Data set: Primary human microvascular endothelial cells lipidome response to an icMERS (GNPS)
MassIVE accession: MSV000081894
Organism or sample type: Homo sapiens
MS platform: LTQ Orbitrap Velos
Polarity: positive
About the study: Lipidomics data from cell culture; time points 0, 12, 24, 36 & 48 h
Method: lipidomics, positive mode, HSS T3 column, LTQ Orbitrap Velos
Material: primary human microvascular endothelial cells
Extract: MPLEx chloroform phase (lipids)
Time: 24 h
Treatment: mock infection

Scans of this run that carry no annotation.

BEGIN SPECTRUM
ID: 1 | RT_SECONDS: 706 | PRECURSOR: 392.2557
Peak m/z,RA
141.1519,26
216.9750,27
261.0856,25
271.0235,22
290.1836,27
306.1815,171
307.1844,662
307.3536,22
308.1884,999
364.2490,40
374.2444,342
END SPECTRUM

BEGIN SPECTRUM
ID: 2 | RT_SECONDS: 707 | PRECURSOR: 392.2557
Peak m/z,RA
289.1689,34
290.1859,51
306.2527,91
307.1992,303
308.1898,315
374.2291,999
374.9251,46
END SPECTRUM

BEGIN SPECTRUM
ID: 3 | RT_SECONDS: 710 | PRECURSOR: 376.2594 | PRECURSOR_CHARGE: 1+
Peak m/z,RA
123.1004,46
209.1977,96
259.2499,119
260.1709,72
274.1689,245
275.2384,143
291.2505,354
292.1978,374
293.1711,846
302.2144,394
306.1423,178
313.2451,53
317.3020,50
318.2355,134
320.1920,96
330.0016,60
332.2710,57
340.3891,82
341.1772,100
357.2830,188
358.2997,999
359.1861,501
END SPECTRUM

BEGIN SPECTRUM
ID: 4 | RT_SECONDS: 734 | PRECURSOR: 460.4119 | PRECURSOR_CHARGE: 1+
Peak m/z,RA
140.1020,120
321.2614,296
347.4148,79
348.2950,999
349.2618,22
442.3796,24
443.3248,58
END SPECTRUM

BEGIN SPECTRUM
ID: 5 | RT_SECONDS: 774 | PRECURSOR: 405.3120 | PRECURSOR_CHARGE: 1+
Peak m/z,RA
169.1423,76
170.1194,263
303.1703,999
331.2023,20
375.2055,833
387.3018,65
END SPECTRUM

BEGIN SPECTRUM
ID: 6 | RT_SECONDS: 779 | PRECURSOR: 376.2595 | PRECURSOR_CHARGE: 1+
Peak m/z,RA
99.0910,28
113.1440,24
209.1358,37
259.1453,32
260.2234,32
274.2625,77
275.1869,65
291.2127,146
292.2169,98
293.2243,247
301.2622,28
302.2004,118
317.3232,43
318.3266,52
320.2716,29
334.3320,32
341.3396,39
348.3796,33
357.3401,66
358.3165,483
359.2772,170
376.2617,999
END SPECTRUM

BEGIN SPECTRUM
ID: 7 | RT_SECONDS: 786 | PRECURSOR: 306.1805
Peak m/z,RA
91.0540,19
92.0572,12
212.2375,20
213.2411,46
222.1238,32
223.1080,27
306.1815,999
END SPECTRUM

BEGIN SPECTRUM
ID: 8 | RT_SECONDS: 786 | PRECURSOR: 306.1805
Peak m/z,RA
95.1284,92
127.1125,132
137.1791,88
139.0629,123
148.1360,71
150.1896,67
165.1324,92
180.1872,74
183.1494,515
184.1813,577
219.2524,126
222.0251,558
223.1368,999
245.1953,77
248.2146,76
250.2235,202
260.2171,84
261.3145,71
270.3150,163
271.3203,66
288.2566,971
289.2973,391
END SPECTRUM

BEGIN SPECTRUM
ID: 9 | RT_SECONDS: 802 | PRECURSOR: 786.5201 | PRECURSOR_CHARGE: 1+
Peak m/z,RA
227.1734,290
726.5994,32
768.9291,123
769.5627,999
END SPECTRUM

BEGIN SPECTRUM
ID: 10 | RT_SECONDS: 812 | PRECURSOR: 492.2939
Peak m/z,RA
209.1063,106
341.1757,57
362.2443,78
363.3080,149
364.3184,72
379.2353,970
380.2716,281
391.1336,177
392.7378,147
405.1733,357
432.3204,80
433.3008,68
434.3459,56
436.3517,53
440.0388,63
446.2482,67
447.1836,328
457.2665,122
473.4935,131
474.3393,446
475.2877,999
483.8033,473
END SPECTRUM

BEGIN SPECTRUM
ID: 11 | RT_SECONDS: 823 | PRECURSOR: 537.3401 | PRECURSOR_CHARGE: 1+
Peak m/z,RA
252.2491,36
323.3405,36
352.6882,26
363.4023,28
407.4980,19
419.3596,21
428.6532,25
436.8546,48
437.4607,161
463.4344,23
474.8527,103
477.3737,95
479.4358,59
481.2762,22
484.5392,27
504.2330,58
505.3859,23
519.4357,207
520.3750,429
528.3488,122
529.0587,79
537.3445,999
END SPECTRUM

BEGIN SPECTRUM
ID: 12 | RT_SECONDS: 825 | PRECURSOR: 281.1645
Peak m/z,RA
109.1473,33
111.1154,20
123.1573,54
137.1679,35
149.0679,108
150.0337,131
151.0510,168
153.1657,20
165.1710,29
179.1105,24
193.0348,26
197.1722,23
205.0738,254
206.1045,449
207.0652,999
223.2027,97
225.2106,32
235.2554,66
239.2693,20
245.2148,178
263.2170,562
264.2809,26
END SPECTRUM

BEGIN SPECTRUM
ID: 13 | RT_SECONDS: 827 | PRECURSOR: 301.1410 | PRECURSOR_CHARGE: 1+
Peak m/z,RA
123.1460,52
135.1681,57
140.1280,999
141.1547,219
149.0650,130
161.1021,49
173.1465,65
189.1613,105
201.2151,251
203.1688,83
217.1670,143
227.1636,89
241.2517,52
245.1632,218
255.2052,104
259.2111,120
264.3324,425
265.1886,64
273.2758,93
283.1845,850
284.0490,79
292.0949,241
END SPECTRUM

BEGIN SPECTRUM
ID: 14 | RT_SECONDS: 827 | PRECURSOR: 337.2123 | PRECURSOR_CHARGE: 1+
Peak m/z,RA
109.1351,57
123.1612,60
125.0577,57
137.1267,43
151.1294,74
179.1365,41
191.1505,93
195.1480,50
207.1385,38
209.2397,110
223.2689,42
225.1486,33
235.2780,49
249.2428,32
251.2644,62
263.2709,57
277.1966,31
281.2321,166
291.2485,41
301.2543,299
319.2674,999
320.3141,254
END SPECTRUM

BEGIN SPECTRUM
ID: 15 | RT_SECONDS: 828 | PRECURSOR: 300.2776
Peak m/z,RA
123.1172,34
140.1435,999
141.1472,44
239.2360,28
263.7335,338
264.2354,100
282.2777,28
300.2773,511
END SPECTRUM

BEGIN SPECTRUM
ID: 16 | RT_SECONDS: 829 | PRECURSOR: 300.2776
Peak m/z,RA
140.1405,999
199.1267,23
208.1881,20
239.2210,46
240.1495,48
254.3200,27
263.9891,595
265.1812,21
282.2798,311
283.1850,202
283.8016,28
291.9868,169
END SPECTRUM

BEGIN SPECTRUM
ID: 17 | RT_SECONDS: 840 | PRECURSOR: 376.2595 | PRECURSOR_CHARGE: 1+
Peak m/z,RA
99.0353,58
157.1393,34
177.1936,35
259.2599,95
274.1646,169
275.2363,130
291.2656,203
292.2186,172
293.2007,435
294.2827,44
302.2169,229
316.2289,68
317.3011,39
318.3138,63
320.2050,84
330.3138,63
331.3551,38
332.3553,42
340.3445,34
341.2407,92
358.2604,999
359.2131,393
END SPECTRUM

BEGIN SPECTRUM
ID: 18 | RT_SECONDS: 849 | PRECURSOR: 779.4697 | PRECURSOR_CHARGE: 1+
Peak m/z,RA
255.1743,181
280.3081,96
310.1661,93
397.3718,82
414.8669,127
594.6006,86
637.7053,93
677.5688,124
679.7099,851
716.4912,136
717.7698,184
719.5966,347
721.6240,180
730.5071,151
743.0525,82
743.8413,142
744.5948,202
749.3167,82
761.4395,411
762.4579,999
763.5140,129
770.7372,117
END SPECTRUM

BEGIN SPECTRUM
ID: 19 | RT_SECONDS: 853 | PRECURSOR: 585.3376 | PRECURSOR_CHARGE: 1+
Peak m/z,RA
159.0438,42
216.1222,621
298.1346,66
324.3181,21
331.2701,32
371.2269,999
397.2849,28
416.2791,24
453.3236,54
538.3841,120
567.4094,22
568.4875,30
END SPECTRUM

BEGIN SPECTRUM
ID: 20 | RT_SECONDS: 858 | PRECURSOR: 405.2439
Peak m/z,RA
169.1277,51
170.1486,177
303.1694,999
375.2346,849
387.2977,71
END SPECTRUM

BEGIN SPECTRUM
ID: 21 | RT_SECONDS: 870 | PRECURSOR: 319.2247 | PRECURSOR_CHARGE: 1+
Peak m/z,RA
123.1042,58
135.0852,61
137.0936,176
149.0804,149
151.1071,124
165.0851,59
177.2236,40
179.1539,129
191.1959,70
193.0754,36
197.1465,767
207.0580,189
217.1330,98
219.1094,33
235.2469,33
245.2272,38
263.1275,680
273.1254,84
277.1984,34
283.2190,43
301.2036,999
302.1942,45
END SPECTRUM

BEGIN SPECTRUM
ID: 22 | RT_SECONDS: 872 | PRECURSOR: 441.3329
Peak m/z,RA
133.1341,44
209.2104,33
291.2435,68
309.3111,26
315.2090,999
334.8839,130
353.3431,21
367.3795,32
381.3792,45
385.1989,29
395.4485,26
405.4420,23
423.3863,144
424.3262,64
432.7251,50
END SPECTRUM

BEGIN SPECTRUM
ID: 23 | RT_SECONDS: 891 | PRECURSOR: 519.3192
Peak m/z,RA
379.2553,29
383.2456,69
390.3363,73
391.3902,64
405.2938,24
407.2411,80
419.3306,232
431.3898,31
445.3918,27
453.3971,53
456.3710,40
459.3893,69
460.3592,166
461.3495,96
473.1493,59
475.4811,31
483.3434,999
484.4518,33
489.2425,27
501.3926,257
502.4701,64
510.7355,53
END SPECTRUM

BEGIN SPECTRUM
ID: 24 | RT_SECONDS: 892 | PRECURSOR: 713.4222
Peak m/z,RA
159.0010,58
216.0733,999
242.1918,42
298.1219,575
367.2541,30
416.1689,140
459.2743,34
499.3155,877
500.3078,23
525.4186,25
538.3392,55
581.4108,512
613.3854,52
695.3991,24
696.1799,24
END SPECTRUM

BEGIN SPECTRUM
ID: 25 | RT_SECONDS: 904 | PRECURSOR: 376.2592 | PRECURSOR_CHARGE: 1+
Peak m/z,RA
99.0822,57
123.0789,56
157.1044,53
255.2489,53
259.2148,145
260.1577,50
274.1204,283
275.1499,181
291.1703,286
292.2572,253
293.1534,389
301.1939,60
302.1501,159
313.2543,54
316.2957,87
317.2896,77
318.3345,79
331.3568,55
341.1979,91
357.3523,86
358.2626,999
359.2125,394
END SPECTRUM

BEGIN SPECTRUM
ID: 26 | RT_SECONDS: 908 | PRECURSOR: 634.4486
Peak m/z,RA
165.0581,22
191.0799,28
209.0886,27
233.1592,27
235.1069,112
277.2175,131
279.1468,49
321.2334,76
323.1634,22
505.2792,159
617.4525,999
END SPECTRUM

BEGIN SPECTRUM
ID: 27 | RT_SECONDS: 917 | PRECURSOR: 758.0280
Peak m/z,RA
227.2339,741
228.1783,387
255.2963,532
340.0407,490
485.2968,337
497.5087,375
518.4463,384
646.6962,633
655.6795,354
657.3981,464
658.0955,348
686.6761,289
697.6351,311
699.5600,485
700.4852,873
723.6895,318
727.8964,334
728.6297,345
739.7748,378
740.6545,999
741.6597,517
750.0663,390
END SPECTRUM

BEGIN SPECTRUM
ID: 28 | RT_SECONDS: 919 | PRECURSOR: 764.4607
Peak m/z,RA
157.0783,275
271.0709,312
385.1509,120
403.2277,87
443.2675,69
499.0559,65
501.5978,41
517.3765,44
555.4632,327
579.5286,591
605.5253,43
613.3717,98
651.4260,42
657.2386,96
657.9974,40
664.5178,46
687.4947,57
701.5607,40
727.8823,109
729.3541,999
746.5701,177
747.4902,609
END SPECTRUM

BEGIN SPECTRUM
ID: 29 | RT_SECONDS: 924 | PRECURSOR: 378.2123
Peak m/z,RA
94.0600,40
111.0796,31
209.1338,37
228.2039,36
233.1508,81
234.1548,138
274.3138,30
297.0449,38
303.2281,143
304.2325,999
308.1900,56
360.2966,104
END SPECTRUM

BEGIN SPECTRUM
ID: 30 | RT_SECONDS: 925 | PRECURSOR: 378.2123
Peak m/z,RA
97.0756,59
111.1268,52
113.1137,53
157.1372,46
228.1834,178
248.2767,88
290.2300,55
294.2165,85
303.3047,249
304.2414,999
305.0854,67
307.2410,65
308.3048,146
318.3320,83
320.1571,89
332.3525,157
333.2812,121
336.3809,69
343.2670,52
359.3808,48
360.2375,923
361.1933,389
END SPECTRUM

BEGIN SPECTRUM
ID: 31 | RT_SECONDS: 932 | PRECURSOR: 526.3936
Peak m/z,RA
227.1671,170
255.2501,41
385.3018,815
508.3355,199
509.3918,999
517.9677,145
END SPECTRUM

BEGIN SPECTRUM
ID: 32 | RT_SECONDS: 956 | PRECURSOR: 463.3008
Peak m/z,RA
183.1156,45
195.1033,63
255.2173,309
333.3583,45
337.3937,44
347.3716,54
351.3694,92
361.2795,42
363.3589,46
376.3527,366
389.3694,86
401.4346,44
403.3989,251
405.2863,795
407.3158,100
417.4452,86
419.4093,54
427.3201,155
445.4643,999
446.3206,293
454.3267,119
455.0146,268
END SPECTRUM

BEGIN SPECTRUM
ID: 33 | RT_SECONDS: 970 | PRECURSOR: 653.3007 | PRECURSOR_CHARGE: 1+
Peak m/z,RA
369.1752,28
541.2104,163
546.9064,28
579.2728,98
581.2777,49
597.2778,999
598.2391,36
635.3635,299
653.2913,63
END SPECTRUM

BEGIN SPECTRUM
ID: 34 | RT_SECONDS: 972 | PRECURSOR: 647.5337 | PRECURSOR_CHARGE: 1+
Peak m/z,RA
140.0893,35
396.2825,48
460.4005,32
508.4067,651
509.4766,29
517.4557,21
526.4351,82
534.4316,46
535.4071,999
536.4185,33
547.2308,107
547.9594,93
600.5612,360
601.5914,24
629.4764,122
630.5285,37
END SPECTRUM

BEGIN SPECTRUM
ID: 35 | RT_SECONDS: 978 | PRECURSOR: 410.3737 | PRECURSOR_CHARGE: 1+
Peak m/z,RA
229.2771,24
250.3149,34
287.2641,55
288.2119,75
289.1429,34
298.1904,74
312.3414,24
322.3172,33
347.2657,27
350.3637,519
351.2379,45
352.3418,214
364.3059,92
365.3794,62
366.3806,25
369.1831,50
374.4597,92
375.4445,45
378.3100,24
392.3304,999
393.3772,412
395.4368,22
END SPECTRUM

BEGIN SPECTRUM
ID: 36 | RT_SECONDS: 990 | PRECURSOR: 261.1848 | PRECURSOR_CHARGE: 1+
Peak m/z,RA
89.0577,139
107.0311,397
121.1613,59
135.1051,167
139.1820,81
149.1067,297
151.1344,100
163.1782,205
175.1648,48
177.1123,639
187.1639,70
189.1375,56
191.1516,625
201.2295,59
203.2556,325
205.1396,420
215.1855,43
217.1862,139
219.1655,57
233.2026,153
243.1933,999
244.1512,57
END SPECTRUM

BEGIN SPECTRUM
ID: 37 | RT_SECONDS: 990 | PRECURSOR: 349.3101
Peak m/z,RA
95.0852,65
97.0646,58
97.1010,50
107.0856,31
109.1011,176
111.1167,82
119.0856,45
121.1012,38
123.0805,45
123.1168,143
125.0961,64
125.1326,33
127.1114,37
137.1327,81
149.0599,44
149.1327,87
151.1484,107
165.1641,42
191.1797,54
331.2645,39
331.2994,62
349.3080,999
END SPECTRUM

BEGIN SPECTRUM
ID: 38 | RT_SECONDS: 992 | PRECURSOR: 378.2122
Peak m/z,RA
88.0862,243
113.0768,124
123.1348,93
193.1975,210
227.1747,123
228.2266,184
292.2729,81
294.2658,123
304.2515,117
305.1735,101
308.0074,86
318.2061,100
320.3435,114
332.3155,91
333.2642,151
334.3398,67
342.3230,113
343.2655,90
350.4284,103
359.0962,91
360.3165,999
361.3272,511
END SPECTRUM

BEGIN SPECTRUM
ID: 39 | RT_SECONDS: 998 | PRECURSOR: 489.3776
Peak m/z,RA
105.0175,83
119.0354,69
209.1084,46
223.1887,32
229.0443,72
233.2046,40
247.1293,52
255.2395,49
265.0869,86
293.1339,241
335.3587,84
369.1904,211
377.2784,999
378.0128,35
383.1716,316
417.3867,34
433.3799,51
443.2852,31
453.2270,32
471.3233,173
472.3643,109
474.3807,59
END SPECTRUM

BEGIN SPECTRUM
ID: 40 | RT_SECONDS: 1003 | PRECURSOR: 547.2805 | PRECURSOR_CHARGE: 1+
Peak m/z,RA
349.2896,32
435.3310,70
461.3825,146
489.3073,28
529.3370,687
530.3691,999
END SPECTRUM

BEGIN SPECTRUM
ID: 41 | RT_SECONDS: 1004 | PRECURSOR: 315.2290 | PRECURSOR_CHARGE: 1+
Peak m/z,RA
117.0429,757
133.1148,92
149.1142,224
165.1524,101
175.1723,66
177.1725,91
191.2023,103
193.1886,234
203.1548,150
209.1775,142
217.1909,101
231.2891,162
233.2343,92
241.2290,83
245.2533,157
255.2430,101
257.2898,104
259.1650,373
269.2767,110
287.2973,113
297.2260,999
298.2781,307
END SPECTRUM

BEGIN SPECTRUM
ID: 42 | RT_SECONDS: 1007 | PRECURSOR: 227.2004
Peak m/z,RA
89.0825,46
99.1012,44
109.1238,59
115.1284,34
121.1589,78
133.0807,210
135.1456,31
139.1311,75
143.1873,57
149.1907,35
152.9607,33
157.0789,52
163.1890,100
165.0858,650
169.1010,499
171.1546,49
183.1546,26
185.1685,32
191.1757,590
199.0122,31
209.1373,999
210.2382,100
END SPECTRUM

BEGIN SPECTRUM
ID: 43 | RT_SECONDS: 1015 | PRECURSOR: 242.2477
Peak m/z,RA
123.1612,37
129.1367,32
133.0745,36
139.1243,21
140.1161,61
143.1325,53
144.1010,102
169.1911,38
171.2105,78
172.1401,42
181.2182,21
182.1735,43
184.0692,45
185.2198,47
186.1266,72
189.1957,64
196.2216,31
206.2547,276
207.2222,208
207.9247,31
224.1911,999
225.1720,457
END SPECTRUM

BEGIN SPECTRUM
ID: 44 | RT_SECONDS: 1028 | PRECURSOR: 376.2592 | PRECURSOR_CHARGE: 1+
Peak m/z,RA
99.0719,51
123.1068,102
151.1768,72
209.1920,64
217.1940,73
239.1923,81
240.2193,133
292.2885,88
293.1627,624
294.1956,69
302.1804,253
313.2125,70
315.1740,89
316.3277,109
320.3361,52
331.3182,61
340.2619,80
341.2542,141
348.3606,67
357.2833,186
358.2693,999
359.2698,649
END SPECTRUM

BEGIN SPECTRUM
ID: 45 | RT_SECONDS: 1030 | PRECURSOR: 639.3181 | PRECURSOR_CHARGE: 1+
Peak m/z,RA
151.0158,36
181.0261,74
197.0727,35
243.1509,26
255.2322,30
313.1201,56
331.1305,27
338.0274,31
369.1825,455
377.0915,73
393.0863,40
394.0895,64
395.0918,60
433.1542,101
501.3772,27
526.1837,134
527.1876,311
555.2641,52
582.2458,196
583.2502,999
611.3263,382
639.3159,300
END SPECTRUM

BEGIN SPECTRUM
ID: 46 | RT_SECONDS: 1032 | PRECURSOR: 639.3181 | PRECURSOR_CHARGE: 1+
Peak m/z,RA
369.1879,54
527.2458,43
582.3828,212
583.2965,999
611.3620,554
621.3883,34
622.4647,44
END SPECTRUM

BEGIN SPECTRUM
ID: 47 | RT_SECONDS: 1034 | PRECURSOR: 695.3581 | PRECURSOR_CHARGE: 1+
Peak m/z,RA
227.2831,99
309.3469,129
491.3573,74
537.4637,81
580.7428,67
582.9735,124
589.4481,81
593.4289,70
636.6532,79
637.4147,266
639.4882,126
645.9953,67
647.7467,68
648.9565,76
657.4073,83
663.5396,83
665.2693,92
676.5792,136
677.6156,811
678.4634,523
686.4349,999
687.0668,619
END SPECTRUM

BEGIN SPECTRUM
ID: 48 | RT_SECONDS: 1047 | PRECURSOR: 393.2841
Peak m/z,RA
263.2275,23
271.1695,37
337.0779,172
347.3422,45
357.3862,28
374.4499,25
375.3349,468
376.3001,999
END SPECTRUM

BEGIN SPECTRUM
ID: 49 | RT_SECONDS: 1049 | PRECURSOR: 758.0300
Peak m/z,RA
255.2929,250
281.3359,370
282.2923,209
283.3423,60
340.0888,217
419.2128,67
475.3167,61
503.1428,61
645.5897,242
646.6569,173
660.6097,57
671.2096,71
681.6905,71
695.0495,102
697.5524,71
698.6468,62
699.5875,112
722.6359,381
723.5511,79
739.5563,194
740.6450,999
741.6816,316
END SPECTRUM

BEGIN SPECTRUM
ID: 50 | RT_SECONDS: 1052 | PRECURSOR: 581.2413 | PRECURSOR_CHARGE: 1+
Peak m/z,RA
141.0702,34
147.1172,203
161.1329,23
163.0159,35
175.0160,24
189.1642,30
227.0474,41
239.0475,199
283.1101,28
295.1099,57
337.0242,999
338.0275,64
393.0870,781
394.0903,71
413.0558,60
469.1186,455
470.1216,57
525.1813,848
526.1845,128
581.2437,417
END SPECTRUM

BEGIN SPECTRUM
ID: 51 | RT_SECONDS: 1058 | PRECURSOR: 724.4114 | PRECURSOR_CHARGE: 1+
Peak m/z,RA
255.1891,999
256.3023,126
361.2977,120
364.3179,89
429.7302,115
622.4072,101
627.6255,97
637.7108,111
638.4446,246
650.1553,142
661.5121,204
666.4979,171
671.9719,111
686.8018,100
688.8615,156
689.5713,338
694.2973,112
705.7936,158
706.5480,387
707.6130,597
715.2328,91
716.0934,112
END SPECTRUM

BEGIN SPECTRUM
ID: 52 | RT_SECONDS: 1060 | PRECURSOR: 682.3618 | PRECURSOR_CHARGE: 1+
Peak m/z,RA
255.2311,141
581.3339,23
637.3582,999
665.4459,631
673.7664,27
END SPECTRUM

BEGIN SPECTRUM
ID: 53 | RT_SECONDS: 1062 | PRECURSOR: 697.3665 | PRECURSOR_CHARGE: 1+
Peak m/z,RA
355.2339,25
565.3499,79
582.4998,23
591.1545,258
592.5032,31
598.8326,21
599.6401,27
611.5800,20
620.7798,23
637.4290,93
638.4151,52
639.4420,999
651.4153,35
653.4778,28
667.7149,21
669.5178,42
679.7319,98
680.6567,119
685.7012,35
688.5033,31
END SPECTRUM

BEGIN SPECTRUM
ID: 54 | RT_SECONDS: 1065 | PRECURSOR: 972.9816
Peak m/z,RA
199.2183,42
281.2886,284
282.3414,57
331.2007,32
381.1786,33
539.2938,28
637.5656,59
638.6273,32
658.8513,54
676.2120,31
693.2990,30
702.5223,46
750.3068,27
811.3848,40
830.2913,34
871.7924,31
879.6205,30
911.5034,27
927.5686,76
943.6154,62
955.6698,999
956.7315,182
END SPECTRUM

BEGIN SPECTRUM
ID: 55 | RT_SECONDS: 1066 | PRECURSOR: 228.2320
Peak m/z,RA
97.1215,43
121.1471,28
133.1613,41
147.1653,27
165.0465,27
166.1651,135
170.0974,69
175.2258,425
186.2173,22
193.1560,811
210.1440,271
211.1588,999
END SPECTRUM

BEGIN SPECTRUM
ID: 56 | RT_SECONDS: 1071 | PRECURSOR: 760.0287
Peak m/z,RA
184.0046,140
227.1534,149
309.3114,412
340.0154,62
342.0277,57
457.2064,85
547.3317,324
553.4176,58
593.4346,117
646.5138,57
647.5560,182
675.2927,196
677.1530,67
702.5741,58
708.0358,113
725.3988,89
730.1444,809
741.5997,156
742.7787,331
743.5322,999
751.0604,131
751.9573,320
END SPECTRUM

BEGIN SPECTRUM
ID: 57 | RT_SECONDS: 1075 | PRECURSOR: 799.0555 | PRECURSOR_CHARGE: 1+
Peak m/z,RA
255.2382,680
256.3165,280
429.3410,214
460.3591,145
581.2928,77
613.6944,72
657.5952,151
659.4022,653
669.5026,152
687.5472,73
711.6051,87
738.5452,88
739.6044,496
741.2816,97
753.7021,287
754.9150,91
763.2193,191
764.3696,131
768.5202,76
770.5070,70
781.4973,999
782.4440,294
END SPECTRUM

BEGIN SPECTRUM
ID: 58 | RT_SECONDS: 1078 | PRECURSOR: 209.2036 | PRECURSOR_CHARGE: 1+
Peak m/z,RA
109.0654,32
135.1767,85
139.1803,88
149.0487,596
153.1942,65
167.0843,332
181.2170,50
191.1146,999
END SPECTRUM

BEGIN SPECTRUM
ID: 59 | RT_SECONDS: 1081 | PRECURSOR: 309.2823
Peak m/z,RA
109.1185,171
123.0974,79
137.0530,61
149.1480,95
151.1743,174
163.1685,49
165.1707,85
169.2050,33
183.0849,51
189.2358,31
207.2550,41
221.2019,39
233.2225,49
235.1522,38
251.2538,325
253.1730,77
263.2734,41
267.3188,63
273.2605,321
277.2617,70
291.2612,999
292.2581,52
END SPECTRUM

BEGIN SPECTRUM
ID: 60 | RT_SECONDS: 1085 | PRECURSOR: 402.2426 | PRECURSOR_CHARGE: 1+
Peak m/z,RA
109.1283,71
201.1240,49
257.2233,59
265.2468,66
281.3164,57
283.2521,54
302.2391,52
318.2910,100
325.1914,58
326.3763,63
339.2261,89
342.3444,132
344.3145,61
345.2186,48
346.3086,169
357.2661,160
365.2494,50
366.3138,105
367.2954,233
374.4637,110
384.3275,504
385.2730,999
END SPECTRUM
